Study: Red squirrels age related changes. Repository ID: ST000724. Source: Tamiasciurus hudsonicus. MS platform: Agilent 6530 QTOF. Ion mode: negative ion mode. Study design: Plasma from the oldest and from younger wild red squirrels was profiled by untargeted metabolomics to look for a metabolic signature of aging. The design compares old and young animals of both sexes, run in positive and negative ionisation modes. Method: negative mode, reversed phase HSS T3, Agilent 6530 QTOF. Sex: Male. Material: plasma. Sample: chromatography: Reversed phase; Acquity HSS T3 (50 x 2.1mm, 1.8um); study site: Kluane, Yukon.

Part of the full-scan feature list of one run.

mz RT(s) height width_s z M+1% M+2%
162.839 188 8.3e3 54 - - -
230.996 188 4.3e3 23 - - -
368.973 188 3.8e3 6 1 19 -
197.807 188 2.8e3 6 - - -
230.950 188 2.7e3 9 - - -
259.816 188 2.2e3 9 - - -
255.822 188 6.0e3 14 1 7 -
240.979 188 5.0e3 8 - - -
164.836 188 3.1e3 50 - - -
195.810 188 2.3e3 6 - - -
321.091 189 2.2e3 5 1 21 -
380.165 189 4.2e3 5 1 28 -
205.839 189 2.4e3 27 - - -
225.085 189 1.8e3 3 - - -
231.993 191 1.8e3 16 - - -
207.837 192 2.1e3 30 - - -
149.024 192 3.0e3 8 - - -
236.096 193 6.6e3 8 1 11 -
217.017 193 4.2e3 13 1 13 -
227.104 193 2.4e3 7 - - -
200.986 195 3.0e3 13 - - -
313.092 200 4.1e3 4 1 15 -
246.992 200 3.0e3 16 - - -
276.062 202 2.8e3 6 - - -
254.079 203 7.2e3 5 - - -
286.091 203 6.8e3 9 1 14 -
437.214 203 2.6e3 4 - - -
256.077 203 2.6e3 6 - - -
343.976 203 2.1e3 4 - - -
283.086 203 2.0e3 12 1 24 -
231.995 203 1.6e3 5 - - -
212.004 205 4.6e3 7 1 16 -
178.977 205 1.7e3 30 - - -
176.038 206 4.8e3 5 - - -
174.957 207 4.4e3 13 - - -
279.109 211 1.7e3 6 - - -
247.015 212 2.3e3 6 - - -
257.100 212 7.0e3 8 1 15 -
242.932 212 2.5e3 4 - - -
177.010 212 2.0e3 5 - - -
175.014 213 6.8e3 8 - - -
177.014 213 2.0e3 7 - - -
243.918 213 1.5e3 7 - - -
241.920 214 2.5e3 7 - - -
213.038 215 4.9e3 10 - - -
119.043 215 2.9e3 8 - - -
307.888 215 1.7e3 4 - - -
305.892 215 1.7e3 3 - - -
167.032 215 5.2e3 10 - - -
203.009 215 3.5e3 8 - - -
307.078 215 1.9e3 6 - - -
285.095 216 7.5e3 5 1 16 -
71.051 216 4.5e3 9 - - -
313.090 216 2.7e3 9 1 22 -
171.065 216 1.9e3 8 - - -
335.072 216 1.7e3 3 1 24 -
153.043 216 1.5e3 5 - - -
237.043 216 2.4e3 8 - - -
301.063 216 1.7e3 4 - - -
483.078 217 3.0e3 6 - - -
235.118 217 2.8e3 8 - - -
289.096 217 2.4e3 3 - - -
343.126 218 5.4e3 5 1 32 54
212.003 218 4.2e3 7 - - -
549.195 218 1.7e3 3 - - -
551.190 218 1.5e3 4 - - -
301.068 218 1.6e3 8 - - -
499.064 218 1.6e3 8 - - -
116.052 219 1.8e3 6 - - -
300.075 219 1.5e3 6 - - -
181.028 219 2.5e3 8 - - -
303.070 219 1.7e3 4 - - -
221.092 219 1.6e3 6 - - -
249.089 220 2.3e3 4 - - -
189.076 220 2.2e3 8 - - -
383.145 220 2.1e3 6 - - -
127.040 220 1.8e3 9 - - -
263.038 220 9.1e3 8 - - -
243.051 220 3.5e3 5 - - -
83.051 220 3.4e3 8 - - -
393.107 220 2.9e3 8 - - -
262.043 220 2.4e3 7 - - -
187.060 220 2.1e3 8 - - -
651.205 220 2.1e3 6 1 39 47
387.087 220 2.1e3 7 - - -
487.113 220 2.0e3 7 1 33 -
491.119 220 2.0e3 7 - - -
207.070 220 1.9e3 4 - - -
868.264 220 1.8e3 5 1 54 -
101.060 220 1.7e3 9 - - -
283.085 220 1.7e3 11 - - -
649.209 220 1.7e3 6 1 33 -
667.177 220 1.6e3 5 1 44 57
371.122 221 9.1e3 6 1 23 44
841.305 221 3.5e3 5 1 59 62
208.064 221 3.3e3 7 - - -
655.225 221 2.6e3 6 1 40 101
870.259 221 2.4e3 6 1 60 70
191.020 221 2.2e3 7 - - -
489.108 221 2.2e3 8 - - -
839.309 221 2.1e3 5 1 60 -
230.013 221 2.1e3 9 - - -
445.136 221 2.1e3 8 - - -
61.989 221 1.5e3 8 - - -
497.138 221 1.5e3 6 - - -
299.072 221 3.9e3 9 - - -
433.144 221 3.9e3 6 1 30 -
248.060 221 3.4e3 4 - - -
264.048 221 2.0e3 7 - - -
322.006 222 6.9e3 5 - - -
323.018 222 1.7e3 4 - - -
333.043 222 1.6e3 8 - - -
161.045 222 1.7e3 8 - - -
253.063 223 3.3e3 5 - - -
144.066 223 2.0e3 5 - - -
333.039 223 1.6e3 9 - - -
281.072 223 2.5e3 6 - - -
339.061 223 1.7e3 7 - - -
382.101 224 2.2e3 5 - - -
215.034 225 1.7e3 16 - - -
197.047 227 4.1e3 11 1 10 -
354.120 229 6.6e3 4 1 20 -
207.050 231 1.4e3 47 - - -
180.973 234 1.5e3 15 - - -
261.009 235 4.0e3 10 - - -
249.037 235 4.0e3 11 1 12 -
239.009 235 1.9e3 13 - - -
307.913 236 1.6e3 5 - - -
489.098 236 2.3e3 3 1 27 -
400.161 236 2.3e3 5 - - -
305.914 236 2.2e3 4 - - -
311.076 236 1.9e3 5 - - -
422.114 237 4.6e3 3 1 23 11
264.109 237 2.7e3 4 - - -
504.174 237 2.0e3 3 1 38 -
247.028 238 3.8e3 12 1 12 -
327.072 239 2.5e3 14 1 18 -
365.005 239 1.8e3 14 1 14 -
224.054 241 2.1e3 7 - - -
157.065 242 2.4e3 7 - - -
255.822 244 6.2e3 14 - - -
257.818 244 5.6e3 14 1 11 38
195.810 244 1.9e3 12 - - -
230.996 245 2.4e3 11 - - -
345.019 245 2.3e3 13 - - -
197.807 245 2.3e3 12 - - -
651.072 245 1.5e3 7 1 34 -
409.926 246 8.4e3 4 1 16 66
375.030 246 3.6e3 12 1 16 -
445.903 246 3.4e3 4 1 23 98
901.163 246 2.9e3 4 1 46 17
374.957 246 2.3e3 9 - - -
609.079 246 2.1e3 5 1 35 -
615.095 246 2.1e3 6 - - -
286.215 246 2.0e3 6 - - -
343.020 246 5.2e3 14 - - -
321.037 246 3.4e3 6 1 13 45
369.014 246 2.5e3 13 - - -
175.023 246 2.4e3 14 - - -
383.030 246 2.0e3 13 1 20 -
164.835 248 2.9e3 13 - - -
162.838 248 8.9e3 30 - - -
151.040 248 3.9e3 10 - - -
137.024 250 2.4e3 6 - - -
258.043 251 1.7e3 4 - - -
456.209 251 1.5e3 5 1 31 -
265.076 252 2.2e3 9 - - -
205.839 252 2.1e3 42 - - -
161.076 253 2.0e3 7 - - -
190.928 253 1.5e3 50 - - -
161.033 255 4.2e3 9 - - -
270.073 255 2.3e3 3 1 30 -
113.020 256 3.7e3 6 - - -
248.031 256 1.8e3 8 - - -
352.105 257 2.3e3 5 1 30 -
227.103 257 2.4e3 6 - - -
131.071 257 2.0e3 7 - - -
222.077 260 7.2e3 5 1 14 -
161.078 260 2.0e3 10 - - -
327.024 262 1.6e3 5 - - -
405.044 263 2.3e3 13 - - -
254.928 266 2.9e3 9 - - -
305.034 267 4.2e3 13 1 20 -
187.014 268 6.4e3 10 - - -
289.896 268 2.1e3 8 - - -
256.931 268 1.6e3 7 - - -
85.066 268 1.5e3 9 - - -
281.100 268 6.4e3 7 1 15 6
145.043 269 2.3e3 6 - - -
189.010 269 2.1e3 12 - - -
291.894 269 1.7e3 8 - - -
265.032 270 1.8e3 7 - - -
258.044 271 2.8e3 9 - - -
207.836 275 2.0e3 40 - - -
246.098 277 2.0e3 6 - - -
384.129 278 2.3e3 5 1 25 -
161.045 282 1.8e3 29 - - -
259.129 282 6.2e3 8 1 16 -
131.071 283 3.1e3 5 - - -
244.997 284 2.2e3 17 - - -
